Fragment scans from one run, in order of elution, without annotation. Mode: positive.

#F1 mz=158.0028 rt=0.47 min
mz  norm. int.
70.9424  2.5
75.9360  15.2
78.9975  3.5
88.9528  2.2
93.9464  9.2
97.0080  22.5
102.0917  3.9
106.9922  31.3
111.9567  5.2
111.9686  14.7
115.9642  2.3
116.9621  36.4
125.0026  100.0
129.9790  8.1
134.9725  54.1
152.9829  5.3
158.0028  2.5

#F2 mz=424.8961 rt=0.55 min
mz  norm. int.
69.0469  2.8
90.9770  100.0
158.9639  2.3
220.9342  80.6
288.9214  56.7

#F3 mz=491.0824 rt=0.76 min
mz  norm. int.
88.9312  3.1
96.8805  4.5
98.9845  100.0
104.0646  3.0
145.1112  3.2
173.0207  65.5
176.1628  3.4
279.8168  3.3
309.6951  3.2
317.1840  4.1
375.9846  4.5
394.4450  3.4
431.4489  3.8

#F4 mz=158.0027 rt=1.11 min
mz  norm. int.
69.0705  3.9
70.0657  4.9
75.9359  4.7
78.9976  3.4
93.9463  4.3
97.0079  22.1
98.0603  4.0
102.0916  4.9
106.9922  31.7
111.9685  10.1
112.0759  4.4
113.0599  4.9
116.0901  7.0
116.9620  15.0
125.0025  100.0
129.9789  5.6
134.9724  23.9
140.0704  2.8

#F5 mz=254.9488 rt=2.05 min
mz  norm. int.
55.9352  9.6
169.9325  4.6
183.9120  11.6
185.9276  3.8
195.1013  4.4
195.1127  5.2
201.9225  10.8
201.9797  7.9
203.9383  6.3
213.9225  100.0
213.9796  45.9
219.9899  5.4
231.9331  33.8
231.9902  10.4
236.9385  18.5
237.1592  11.2
239.9587  46.2
254.9487  5.4

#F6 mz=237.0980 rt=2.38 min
mz  norm. int.
55.9351  18.8
57.0342  6.7
85.0653  18.5
137.0457  3.8
153.0405  41.1
169.9327  7.1
183.9119  18.4
185.9275  4.1
195.9115  2.8
201.9224  20.1
203.9381  13.1
213.9224  100.0
219.1124  7.1
219.9330  9.8
231.9330  19.0
237.0979  43.7

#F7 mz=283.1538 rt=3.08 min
mz  norm. int.
99.0444  37.4
99.0808  9.1
113.0348  13.4
123.0806  10.0
165.0908  13.4
183.1015  24.9
205.1222  15.1
207.1013  11.1
208.8832  11.8
223.1329  8.4
231.8992  29.5
236.8781  18.5
241.8836  15.3
247.1326  26.2
259.8941  26.5
265.1182  8.0
265.1430  100.0
283.1524  52.5

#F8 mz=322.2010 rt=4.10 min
mz  norm. int.
258.1851  3.8
276.1955  5.4
286.1799  12.0
304.1181  2.3
304.1904  71.6
322.1995  100.0

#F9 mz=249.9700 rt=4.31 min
mz  norm. int.
185.9274  16.6
190.0859  8.1
191.0894  19.7
203.9381  46.2
204.1017  5.6
204.1381  9.1
205.1051  31.3
208.1331  7.6
208.9435  48.4
218.1538  15.4
226.8967  3.4
226.9540  100.0
232.0965  4.1
232.1323  15.5
232.1694  9.5
232.2056  19.1
233.1000  8.5
249.9703  3.5

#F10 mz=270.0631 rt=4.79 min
mz  norm. int.
88.9528  4.0
131.0001  35.4
142.0498  7.2
143.0000  6.1
149.0106  13.4
157.0156  5.5
158.9948  4.4
169.0156  22.4
183.0313  5.3
185.0469  16.1
187.0261  100.0
201.0418  15.4
210.1123  10.3
229.0366  10.5
238.1546  7.4
247.0471  85.0
265.0577  60.6
270.0631  23.9

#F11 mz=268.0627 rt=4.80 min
mz  norm. int.
142.9789  9.0
160.9894  6.8
218.1172  2.3
227.0361  33.3
245.0466  100.0
250.0521  7.3
250.1413  2.1
263.0573  17.2
268.0625  15.3

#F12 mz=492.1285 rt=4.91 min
mz  norm. int.
257.0463  11.4
261.0416  5.6
274.0493  26.5
275.0572  100.0
292.0599  14.4
298.0732  2.0
318.0755  19.5
330.0755  24.8
331.0837  2.5

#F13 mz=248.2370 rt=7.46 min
mz  norm. int.
112.0395  0.5
121.1012  0.7
161.0596  0.7
175.1482  0.7
178.0863  0.6
202.1586  0.6
203.1430  0.6
220.1694  1.1
224.9589  0.7
225.0429  0.6
230.1536  1.6
231.1377  12.2
248.2369  100.0

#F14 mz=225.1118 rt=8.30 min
mz  norm. int.
67.0549  16.7
81.0704  17.7
95.0859  21.9
107.0494  37.6
109.0287  100.0
109.1014  17.6
111.0807  25.4
119.0857  16.5
121.1012  16.4
133.1011  36.8
147.1166  17.0
161.0959  62.2
171.0803  26.8
179.1064  16.8
189.0908  72.6
193.1222  18.9
207.1013  22.6
225.1118  68.4

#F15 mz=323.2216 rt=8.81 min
mz  norm. int.
81.0704  38.3
93.0703  24.1
95.0859  28.7
99.0808  18.4
107.0858  25.5
109.0650  33.4
109.1014  18.0
110.0602  16.6
111.0806  17.4
119.0856  20.4
121.1012  20.0
123.0804  17.0
133.1011  21.7
161.0959  17.0
273.1845  58.8
291.1950  59.6
305.2105  28.8
323.2198  100.0

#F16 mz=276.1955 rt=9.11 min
mz  norm. int.
57.0706  24.7
133.1012  7.8
161.0959  100.0
173.1324  6.8
175.1115  8.4
177.1276  8.1
189.1274  7.1
189.1640  7.6
199.1479  6.4
203.1065  33.5
217.1585  39.0
220.1329  26.4
231.1741  16.0
233.1894  5.9
234.1850  56.0
258.1833  13.0
259.1689  25.3
276.1931  71.8

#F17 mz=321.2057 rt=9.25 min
mz  norm. int.
67.0549  8.0
81.0704  12.2
93.0703  9.1
95.0859  8.0
97.1015  8.1
107.0858  10.4
113.0599  32.4
125.0961  13.6
133.1011  9.7
135.0803  8.6
159.0803  11.3
173.0959  7.6
177.0909  9.6
219.1377  14.0
261.1846  12.1
271.1688  17.5
289.1794  88.5
321.2039  100.0

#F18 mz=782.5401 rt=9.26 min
mz  norm. int.
57.0706  6.4
61.0291  3.8
68.9430  5.3
71.0861  4.1
73.0290  2.2
81.0704  2.2
85.0289  4.1
85.1017  3.3
91.0394  4.2
95.0859  3.1
97.0288  3.4
290.2110  43.2
308.2216  22.1
313.2733  22.1
364.2477  8.3
382.2583  17.8
620.4877  100.0
782.5403  42.7

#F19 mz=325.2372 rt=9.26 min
mz  norm. int.
57.0706  10.4
67.0549  15.6
81.0704  18.5
83.0860  12.7
85.0653  11.9
93.0703  13.0
95.0859  16.3
97.1015  13.5
99.0808  13.3
107.0858  15.5
109.1014  19.1
121.1012  11.9
125.0961  22.0
163.1115  13.7
275.2003  34.4
293.2106  39.6
307.2260  11.9
325.2350  100.0

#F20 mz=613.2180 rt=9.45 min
mz  norm. int.
166.9846  18.3
200.9689  21.2
205.0003  12.2
208.9951  17.9
235.0107  28.3
264.9307  16.9
272.9568  15.7
300.9518  24.2
313.2732  22.7
314.9673  59.0
318.9623  10.0
338.9674  23.6
356.9779  17.6
374.9885  100.0
387.2035  12.4
392.9990  30.9
553.1968  19.9
613.2183  28.2

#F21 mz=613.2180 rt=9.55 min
mz  norm. int.
166.9846  19.3
200.9690  21.4
205.0004  15.3
208.9951  17.6
235.0107  30.3
264.9305  16.2
272.9568  17.2
300.9518  25.6
313.2730  24.5
314.9673  62.5
318.9624  11.1
338.9674  28.2
356.9778  19.3
374.9884  100.0
387.2031  12.8
392.9989  32.0
553.1965  22.0
613.2178  31.2

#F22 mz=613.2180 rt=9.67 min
mz  norm. int.
166.9847  18.0
200.9691  20.2
202.9847  9.1
205.0003  12.0
208.9951  15.3
235.0108  28.5
264.9308  12.3
272.9569  17.3
300.9521  21.2
313.2733  23.3
314.9675  59.4
338.9676  23.1
356.9781  18.1
374.9886  100.0
387.2036  11.9
392.9991  29.1
553.1970  20.8
613.2179  30.2

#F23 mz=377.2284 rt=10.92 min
mz  norm. int.
57.0706  100.0
100.0760  14.9
156.1382  100.0

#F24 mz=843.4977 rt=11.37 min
mz  norm. int.
61.0291  2.9
67.9698  5.9
85.0289  3.2
91.0393  4.2
97.0287  3.8
127.0388  3.2
243.0832  4.1
311.2571  4.1
335.2186  7.5
495.2920  40.3
497.3076  5.4
553.2977  9.4
667.4006  3.1
681.4169  14.8
693.4166  16.9
789.5101  5.1
807.5211  82.3
843.4953  100.0

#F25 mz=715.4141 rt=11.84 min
mz  norm. int.
57.0706  2.9
61.0291  3.2
81.0703  2.9
85.0288  3.6
91.0394  3.3
96.8786  2.5
97.0287  3.6
127.0388  3.0
313.2731  4.7
423.1983  18.5
497.3079  29.2
679.4380  100.0
715.4137  27.2

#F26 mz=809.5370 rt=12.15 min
mz  norm. int.
69.0047  4.8
71.0862  1.2
73.0291  1.1
85.0289  1.2
89.9458  2.1
89.9489  3.8
91.0393  1.1
96.8791  0.8
97.0289  0.9
243.0833  1.1
313.2733  2.5
335.2185  10.8
497.3073  22.2
527.2817  2.0
553.2968  10.0
555.3164  0.9
679.4394  1.1
809.5366  100.0

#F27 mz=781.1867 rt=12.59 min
mz  norm. int.
81.0703  2.9
91.0577  11.7
96.8797  4.0
117.1081  2.5
167.0554  2.6
231.2181  2.9
250.9059  2.5
275.1460  2.7
301.0569  3.4
302.0567  2.7
313.2728  3.9
358.0686  3.7
436.7919  2.7
497.3084  20.4
498.3120  3.8
525.3027  3.1
713.4995  21.9
781.1873  100.0

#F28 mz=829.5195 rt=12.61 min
mz  norm. int.
61.0291  4.5
69.0038  6.4
85.0289  3.7
91.0395  3.2
95.0858  2.7
97.0288  3.9
313.2728  4.2
319.2242  4.1
495.2901  2.6
497.3082  35.8
537.3025  11.0
793.5428  100.0
829.5193  57.1

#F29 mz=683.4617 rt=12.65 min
mz  norm. int.
71.9428  4.2
96.8808  3.7
335.2183  8.7
507.3655  10.9
521.3811  10.8
533.3807  12.5
547.3964  5.2
629.4742  3.8
645.4647  2.4
647.4850  100.0
683.4612  54.8

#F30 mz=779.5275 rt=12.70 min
mz  norm. int.
57.0705  3.3
61.0291  2.3
71.0861  2.2
85.0288  3.5
85.1017  2.4
91.0393  2.7
91.0576  7.0
95.0858  2.8
96.8783  10.5
96.8818  10.3
226.9376  8.2
243.0829  7.6
305.2084  11.1
313.2722  3.4
497.3083  57.1
523.2878  17.9
523.3224  3.2
779.5219  100.0

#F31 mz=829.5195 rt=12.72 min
mz  norm. int.
61.0291  2.7
69.0029  2.8
73.0290  2.1
85.0289  3.2
91.0394  4.2
95.0859  2.9
97.0288  2.7
243.0835  2.2
313.2737  4.2
319.2237  6.0
497.3080  35.5
537.3030  14.6
793.5428  100.0
829.5188  52.8

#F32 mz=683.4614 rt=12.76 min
mz  norm. int.
71.9408  2.2
71.9430  3.9
75.9404  2.7
313.2738  2.0
335.2184  11.0
391.2454  3.4
507.3646  5.9
521.3811  14.4
533.3812  18.8
547.3976  3.3
629.4748  7.7
647.4847  100.0
683.4611  67.3

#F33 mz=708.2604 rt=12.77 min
mz  norm. int.
270.9854  4.9
345.0225  10.4
383.1400  4.2
439.2028  11.0
495.2655  27.3
551.3281  14.9
601.2623  100.0
607.3907  16.1
663.4545  11.5

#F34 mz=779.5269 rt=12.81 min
mz  norm. int.
61.0291  3.2
91.0393  2.3
96.8795  11.7
97.0288  1.9
127.0387  1.8
243.0838  2.6
305.2080  6.7
313.2733  2.6
495.2930  10.2
497.3080  40.3
523.2871  14.2
523.3229  2.1
525.3020  8.4
553.3500  2.8
602.4941  1.6
617.4767  1.8
681.7564  2.0
779.5252  100.0

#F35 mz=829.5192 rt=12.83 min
mz  norm. int.
71.0860  2.5
81.0703  2.6
85.0289  3.3
91.0394  4.2
95.0859  3.1
243.0834  3.9
313.2736  4.7
319.2247  5.7
497.3081  45.4
537.3034  16.5
791.5272  3.4
793.5427  100.0
829.5190  55.5

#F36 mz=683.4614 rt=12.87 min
mz  norm. int.
71.9428  4.3
75.9402  2.5
96.8810  2.4
313.2732  4.6
317.2089  2.3
335.2189  31.8
391.2446  12.1
521.3815  12.9
533.3798  14.6
547.3970  2.1
629.4747  6.6
647.4846  100.0
647.5402  2.3
683.4610  79.7

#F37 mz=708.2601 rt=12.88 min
mz  norm. int.
148.9255  2.3
270.9854  5.8
345.0223  11.5
383.1405  2.2
439.2027  7.6
495.2655  13.6
551.3280  8.1
601.2622  100.0
607.3909  6.8
663.4536  5.2

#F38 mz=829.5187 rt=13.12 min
mz  norm. int.
71.0862  3.6
85.0289  3.7
91.0394  4.2
96.8784  4.8
96.8817  3.8
185.0421  1.9
243.0838  2.0
313.2733  5.5
319.2241  8.7
497.3080  56.2
537.3023  12.7
653.4228  9.1
667.3998  11.4
791.5251  3.8
793.5422  87.3
829.5183  100.0

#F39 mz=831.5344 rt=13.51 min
mz  norm. int.
61.0292  2.3
85.0288  2.9
91.0393  3.3
95.0859  2.9
97.0287  3.0
243.0836  3.3
313.2729  3.9
321.2394  3.4
497.3080  40.1
539.3184  15.3
617.2353  2.6
795.5580  100.0
831.5342  47.1

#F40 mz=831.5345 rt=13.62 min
mz  norm. int.
81.0703  2.1
85.0288  4.8
91.0394  2.2
95.0858  2.1
96.8800  13.7
226.8794  3.6
313.2729  4.4
321.2391  2.7
497.3081  39.3
539.3196  15.6
795.5579  100.0
831.5331  58.3

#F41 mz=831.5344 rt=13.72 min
mz  norm. int.
73.0291  2.4
85.0288  2.7
91.0393  3.1
95.0859  2.9
96.8793  3.8
97.0288  2.5
243.0837  3.5
313.2731  3.2
321.2396  4.7
497.3081  39.5
539.3189  15.4
795.5583  100.0
831.5340  48.7

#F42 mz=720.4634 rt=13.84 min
mz  norm. int.
62.9824  9.1
80.0515  4.5
96.8793  4.8
104.9926  8.3
120.9873  6.2
160.9819  14.9
266.2834  5.3
284.2952  5.1
346.2698  5.6
510.4875  8.2
511.4912  12.4
512.4945  32.1
529.5017  5.0
530.5053  10.6
544.4327  4.4
660.4395  4.3
702.4512  11.0
720.4620  100.0

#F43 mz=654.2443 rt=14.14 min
mz  norm. int.
68.9894  14.5
166.9847  9.8
200.9693  20.6
208.9948  13.6
235.0112  13.8
264.9304  9.6
272.9569  12.5
282.9412  10.5
300.9523  21.8
313.2733  63.4
314.9674  43.0
338.9676  20.1
356.9775  11.0
374.9884  100.0
392.9989  29.6
553.1979  14.3
595.2066  23.1
613.2177  72.9

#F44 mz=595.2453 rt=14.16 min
mz  norm. int.
98.9756  3.1
143.0014  4.8
144.9805  3.6
161.0119  4.1
182.9964  4.7
201.0068  8.6
246.9579  4.4
264.9685  12.8
282.9791  31.6
295.1930  3.6
300.9897  15.3
313.2047  15.7
331.2152  9.7
357.0160  2.5
369.2307  6.7
375.0261  2.8
535.2245  4.2
595.2454  100.0

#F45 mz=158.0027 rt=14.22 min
mz  norm. int.
78.9975  3.8
97.0079  23.6
106.9922  32.5
115.9642  3.2
116.9620  5.5
116.9675  2.2
125.0025  100.0
130.0079  2.6
134.9725  7.4
148.0183  6.2
158.0027  3.1

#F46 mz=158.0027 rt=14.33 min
mz  norm. int.
53.9398  2.7
78.9975  4.3
97.0079  25.0
102.0917  2.6
106.9922  32.4
115.9643  2.7
116.9620  5.7
116.9675  2.2
125.0025  100.0
127.9587  2.0
130.0079  2.6
133.9746  2.1
134.9725  8.2
148.0183  5.1
158.0027  3.0

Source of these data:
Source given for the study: environmental samples
Run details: extract: PPL solid-phase extraction; method: laboratory 9; material: algae extract
Data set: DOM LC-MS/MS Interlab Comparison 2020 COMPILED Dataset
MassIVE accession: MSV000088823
